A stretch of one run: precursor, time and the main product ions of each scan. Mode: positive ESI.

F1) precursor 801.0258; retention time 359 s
391.281:9 408.309:4 413.265:100 414.270:27 415.270:5 605.391:3 605.907:4

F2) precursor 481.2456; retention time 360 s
149.094:16 417.234:13 429.229:6 435.249:100 436.256:8 437.270:8

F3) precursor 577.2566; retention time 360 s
95.085:4 121.102:5 149.131:6 203.179:4 331.053:4 349.068:6 363.070:4 385.102:5 397.238:33 398.247:9 415.249:58 416.254:15 417.269:4 433.261:32 434.262:5 495.209:93 496.213:24 497.208:11 513.218:100 514.218:28 515.213:13 531.232:8

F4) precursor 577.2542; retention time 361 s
95.084:5 154.930:7 251.097:4 331.051:4 349.059:5 397.240:43 398.244:7 413.235:4 415.250:63 416.257:18 431.141:6 433.262:31 434.263:12 451.275:5 495.207:100 496.213:27 497.201:6 513.219:88 514.223:37 515.219:11 531.224:10 532.230:6

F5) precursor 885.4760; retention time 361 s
142.937:12 451.247:4 478.219:3 491.187:3 501.226:13 525.182:29 526.190:7 527.193:23 528.203:8 529.198:6 543.194:32 544.197:16 545.208:100 546.214:18 547.212:17 563.215:21 564.218:4 565.224:4 883.484:3

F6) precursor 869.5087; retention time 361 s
411.249:94 412.250:31 413.265:100 414.272:39 415.280:4 431.273:3 527.209:3 529.218:4

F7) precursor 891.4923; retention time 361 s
142.936:100 411.248:8 495.202:6 501.225:67 502.225:23 503.231:6 503.359:6 513.229:10 531.205:12 532.194:8 533.213:5 546.218:8 547.214:8 548.210:7 550.201:5 889.490:43 891.498:20

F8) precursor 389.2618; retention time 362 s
105.068:25 107.084:19 119.084:22 121.100:15 131.083:15 133.100:27 145.099:77 147.115:100 148.118:14 157.099:23 159.115:23 161.131:19 185.130:19 197.130:22 199.146:41 201.162:14 211.147:21 213.162:39 307.240:18 309.256:19 325.251:62 353.246:20

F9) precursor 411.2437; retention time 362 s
107.086:1 119.083:1 121.100:1 133.097:1 145.098:1 147.114:2 155.083:1 157.100:1 187.147:1 199.143:1 211.148:1 213.161:1 307.246:1 309.257:1 325.249:1 326.253:1 353.245:1 354.257:1 355.258:1 409.210:1 411.249:100

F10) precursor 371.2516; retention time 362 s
81.070:11 93.068:10 105.068:21 107.084:20 109.100:15 119.083:22 133.100:17 143.083:11 145.099:70 147.115:100 157.100:14 159.114:19 161.131:13 169.099:13 173.130:14 197.129:19 199.145:31 211.147:12 213.162:27 268.261:49 307.240:17 325.251:40

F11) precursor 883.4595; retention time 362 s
142.937:7 411.249:7 476.702:3 501.223:3 525.180:49 526.185:10 527.177:5 543.193:100 544.196:26 545.198:8

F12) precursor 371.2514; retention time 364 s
93.069:9 105.068:19 107.084:13 119.083:26 121.099:14 133.098:13 145.099:55 147.115:100 157.099:16 159.114:17 161.130:14 169.100:9 171.115:13 173.131:12 185.129:9 197.130:15 199.146:37 211.144:16 213.162:22 268.262:11 307.238:14 325.250:33

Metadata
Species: Homo sapiens
Instrument: maXis
Run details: clinical group: ulcerative colitis; material: feces
Dataset: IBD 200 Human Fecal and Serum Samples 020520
